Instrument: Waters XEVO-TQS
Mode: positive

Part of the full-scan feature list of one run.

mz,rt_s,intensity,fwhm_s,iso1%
349.351,5,1.3e7,25,-
612.505,10,1.4e7,8,-
371.180,10,1.3e7,8,-
488.197,12,1.2e7,11,-
831.410,13,1.3e7,14,-
402.548,14,1.3e7,10,-
570.835,15,1.2e7,16,-
761.131,16,1.2e7,10,-
569.939,17,1.3e7,16,-
542.670,20,1.4e7,12,-
371.052,20,1.3e7,8,-
834.034,22,1.4e7,22,-
334.820,22,1.3e7,8,-
348.839,23,1.4e7,10,-
401.971,24,1.5e7,24,-
326.049,24,1.4e7,20,-
326.626,25,1.4e7,14,-
388.720,27,1.5e7,5,-
760.747,27,1.4e7,25,-
415.222,27,1.2e7,21,-
325.985,27,1.2e7,23,-
457.663,28,1.6e7,17,-
612.441,28,1.4e7,26,-
268.562,28,1.3e7,9,-
145.131,29,1.2e7,10,-
535.501,31,1.5e7,17,-
687.139,31,1.3e7,14,-
362.794,32,1.4e7,15,-
542.030,43,1.7e7,149,-
325.921,43,1.3e7,9,-
833.778,44,1.5e7,16,-
140.201,45,1.5e7,39,-
326.561,46,1.6e7,114,-
139.817,47,1.5e7,40,-
139.753,47,1.5e7,28,-
542.606,48,1.6e7,145,-
393.073,48,1.2e7,9,-
542.542,49,1.7e7,187,-
686.435,49,1.7e7,142,-
139.689,49,1.6e7,29,-
687.139,50,1.4e7,8,-
488.261,50,1.3e7,13,-
833.714,51,1.5e7,111,-
487.941,52,1.6e7,135,-
570.771,55,1.5e7,55,-
612.441,56,1.4e7,10,-
686.819,57,1.5e7,23,-
402.548,57,1.4e7,21,-
305.692,58,1.5e7,48,-
371.116,58,1.4e7,29,-
371.052,58,1.3e7,9,-
349.031,59,1.6e7,216,-
760.875,59,1.5e7,176,-
362.794,60,1.7e7,26,-
334.756,60,1.7e7,248,-
348.839,60,1.6e7,151,-
139.881,60,1.5e7,66,-
488.069,60,1.5e7,7,-
393.137,60,1.3e7,12,-
415.222,60,1.3e7,9,-
349.351,61,1.4e7,22,-
371.244,61,1.3e7,15,-
761.067,61,1.1e7,12,-
536.269,62,1.5e7,71,-
760.619,62,1.4e7,19,-
686.691,62,1.4e7,24,-
833.138,63,1.7e7,145,-
570.707,64,1.6e7,123,-
535.501,64,1.4e7,24,-
460.672,64,1.4e7,25,-
388.720,64,1.3e7,9,-
414.902,68,1.3e7,10,-
488.005,70,1.5e7,23,-
687.139,70,1.4e7,40,-
402.548,71,1.3e7,8,-
831.410,72,1.3e7,27,-
834.162,73,1.4e7,40,-
488.453,74,1.3e7,8,-
457.663,75,1.6e7,37,-
488.517,75,1.3e7,23,-
612.505,76,1.3e7,7,-
139.753,79,1.5e7,16,-
541.902,79,1.4e7,12,-
833.522,80,1.6e7,105,-
686.563,80,1.6e7,117,-
609.369,80,1.5e7,61,-
761.067,80,1.2e7,7,-
833.842,81,1.7e7,110,-
833.906,81,1.6e7,75,-
488.261,81,1.3e7,13,-
393.201,81,1.2e7,9,-
570.003,82,1.7e7,172,-
402.419,82,1.7e7,156,-
686.499,83,1.6e7,128,-
760.619,83,1.5e7,21,-
145.067,83,1.4e7,19,-
140.009,84,1.6e7,76,-
370.988,85,1.3e7,12,-
488.197,86,1.4e7,8,-
460.608,87,1.7e7,152,-
